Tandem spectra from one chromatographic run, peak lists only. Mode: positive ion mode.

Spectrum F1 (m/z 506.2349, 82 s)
470.218 19
422.198 20
337.139 47
309.146 28
307.130 86
279.134 100
230.136 40
225.124 32
216.123 85
198.110 34
180.102 27
180.069 21
127.085 25
116.072 32

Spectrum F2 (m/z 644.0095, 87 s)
644.010 100
532.213 41
527.236 32
486.225 61
457.204 61
453.750 39
423.138 37
417.178 29
414.200 39
401.201 38
357.181 31
280.126 29
274.141 31
140.066 30

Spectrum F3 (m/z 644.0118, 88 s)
644.013 100
642.321 66
486.215 80
464.035 64
457.202 76
414.194 74
382.176 99
355.165 61
341.182 78
267.131 64
230.144 66
186.123 88
171.077 61
130.103 58

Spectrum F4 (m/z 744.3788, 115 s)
744.378 50
726.381 23
691.347 27
690.348 100
660.330 28
582.316 23
476.216 24
458.196 12
454.222 18
446.206 28
324.193 21
237.125 15
215.139 20
205.099 14

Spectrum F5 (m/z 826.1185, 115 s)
624.036 2
623.035 14
622.029 100
540.001 2
206.102 2
205.098 16
190.078 1
189.074 3
188.071 33
146.060 3

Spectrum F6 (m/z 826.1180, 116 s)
624.036 2
623.033 15
622.028 100
558.017 1
540.008 1
477.989 1
206.099 1
205.098 9
189.075 4
188.071 39
159.092 1
146.059 2
132.082 1

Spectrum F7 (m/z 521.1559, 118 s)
483.252 10
435.224 20
275.180 11
259.094 31
245.059 21
244.130 27
241.081 16
230.141 41
217.065 57
188.072 13
164.107 16
148.060 16
146.027 100
110.070 11

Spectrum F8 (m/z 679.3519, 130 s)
679.344 100
438.232 19
437.236 34
436.232 85
409.238 13
408.240 37
323.146 48
305.139 12
271.177 14
267.131 14
266.125 82
244.129 60
155.082 24
110.070 57

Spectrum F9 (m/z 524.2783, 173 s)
508.242 13
426.216 15
425.712 42
425.210 100
377.685 6
377.184 15
376.683 46
245.128 7
217.133 7
199.144 19
171.149 68
126.054 7
120.080 11
116.073 8

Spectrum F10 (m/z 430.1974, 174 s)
430.198 42
407.695 6
407.194 7
381.663 9
381.165 30
380.664 100
330.140 12
316.145 7
310.162 37
287.162 5
261.130 7
213.084 5
86.095 5
84.045 8

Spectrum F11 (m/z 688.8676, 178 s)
610.353 8
609.344 13
594.323 6
484.248 8
440.249 10
365.220 13
337.221 9
245.127 8
231.116 10
230.114 100
229.156 23
215.139 10
213.091 10
183.149 8

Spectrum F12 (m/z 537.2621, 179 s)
519.757 57
510.749 41
495.740 49
495.247 78
405.212 56
361.177 89
315.174 42
313.156 100
262.107 51
217.133 38
216.120 66
198.110 48
150.091 43
136.074 42

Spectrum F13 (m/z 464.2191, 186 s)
464.218 45
408.675 18
408.177 85
407.676 100
399.174 7
358.145 21
333.152 16
211.149 7
137.082 6
136.074 14
120.082 7
104.059 6
93.070 9
86.095 20

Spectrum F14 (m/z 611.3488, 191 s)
584.331 11
583.327 18
492.320 10
472.289 9
395.267 17
342.181 10
296.198 19
295.191 9
246.116 16
245.114 100
197.128 20
169.135 10
120.080 9
86.095 9

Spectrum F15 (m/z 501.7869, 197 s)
383.233 52
337.225 19
286.173 32
261.120 14
245.124 18
230.161 16
229.154 100
217.136 17
213.164 17
185.164 52
155.081 13
136.077 88
127.085 21
86.096 55

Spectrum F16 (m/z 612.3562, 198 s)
584.330 31
583.322 42
455.270 51
344.182 100
342.182 26
326.180 21
298.211 27
247.131 21
245.130 22
245.116 20
229.116 20
227.105 62
199.144 80
171.147 44

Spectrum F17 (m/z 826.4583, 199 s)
727.419 18
726.410 21
725.419 79
708.407 21
707.403 39
584.323 14
583.321 48
395.273 16
344.181 100
247.135 15
230.111 19
229.118 14
227.105 25
86.095 15

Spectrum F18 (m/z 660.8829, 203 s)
584.326 10
583.324 33
454.227 11
395.262 19
355.041 11
345.191 16
344.182 100
296.197 35
295.191 11
242.150 11
229.119 10
227.104 68
199.109 19
197.128 21

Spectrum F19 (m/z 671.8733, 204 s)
671.870 13
474.738 9
426.214 11
395.264 23
367.270 16
344.187 16
297.196 14
296.198 100
245.134 10
244.131 19
197.129 75
169.133 49
158.046 9
155.083 9

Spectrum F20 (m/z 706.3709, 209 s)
682.362 20
644.019 48
633.665 18
633.336 44
574.283 18
425.210 18
411.224 23
245.114 30
230.115 55
228.131 22
200.139 100
183.153 21
183.113 20
86.097 23

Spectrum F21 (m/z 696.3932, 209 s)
639.355 8
638.347 10
585.328 9
584.323 11
583.325 46
455.264 24
342.181 13
246.118 23
245.114 100
228.136 12
201.139 9
200.139 53
183.115 9
86.095 10

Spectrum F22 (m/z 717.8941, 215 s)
682.396 17
607.345 42
584.245 16
583.328 33
509.287 17
508.275 30
500.318 19
480.283 16
472.286 20
409.213 19
325.182 16
245.115 100
229.160 26
86.099 25

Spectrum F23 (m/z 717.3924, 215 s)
683.410 15
682.373 26
584.325 18
583.321 39
508.266 26
486.268 17
480.293 16
410.213 16
409.201 30
382.220 15
245.113 100
229.119 13
169.134 13
120.079 19

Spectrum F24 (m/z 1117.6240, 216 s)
1051.495 19
1026.776 14
1025.561 14
968.474 14
928.517 13
927.513 33
926.505 51
911.464 17
681.315 13
636.267 15
472.240 29
345.186 14
344.185 100
227.105 16

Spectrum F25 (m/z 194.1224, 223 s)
175.041 7
159.016 10
150.089 8
140.945 7
136.044 12
135.045 100
125.111 5
124.111 9
120.081 7
109.072 5
107.069 6
107.048 85
95.045 8
84.958 9

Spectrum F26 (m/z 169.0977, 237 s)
167.093 11
139.123 12
130.008 14
103.971 9
93.043 12
88.913 5
86.967 7
84.960 100
79.982 9

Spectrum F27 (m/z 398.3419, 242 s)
398.342 100
355.990 6
350.394 11
285.957 7
246.934 11
192.944 7
188.945 7
165.031 7
149.014 14
142.160 7
133.967 9
131.976 7
130.998 8
100.973 7

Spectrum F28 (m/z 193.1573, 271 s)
189.059 9
168.984 7
147.090 8
143.970 8
141.025 9
139.006 8
135.045 100
134.990 10
115.996 8
108.053 12
107.048 42
96.995 11
84.959 18
78.040 13

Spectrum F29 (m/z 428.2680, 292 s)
412.226 2
411.223 5
393.211 2
374.277 2
373.275 6
357.272 4
356.268 26
355.264 100
337.255 3
261.185 2
245.154 4
213.164 3
199.149 2
147.117 4

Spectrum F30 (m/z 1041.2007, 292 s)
857.538 9
856.534 27
855.530 63
818.582 14
817.588 21
633.917 13
633.417 32
632.913 74
632.412 100
623.908 15
623.407 15
374.278 18
373.274 57
355.263 36

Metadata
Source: Cutibacterium acnes
Mass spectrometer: maXis
Material: bacterial culture
Strain: Propionibacterium acnes HL053PA2
Time: 72 h anaerobic incubation
Medium: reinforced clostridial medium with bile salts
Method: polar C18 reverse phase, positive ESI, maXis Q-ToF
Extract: methanol
Data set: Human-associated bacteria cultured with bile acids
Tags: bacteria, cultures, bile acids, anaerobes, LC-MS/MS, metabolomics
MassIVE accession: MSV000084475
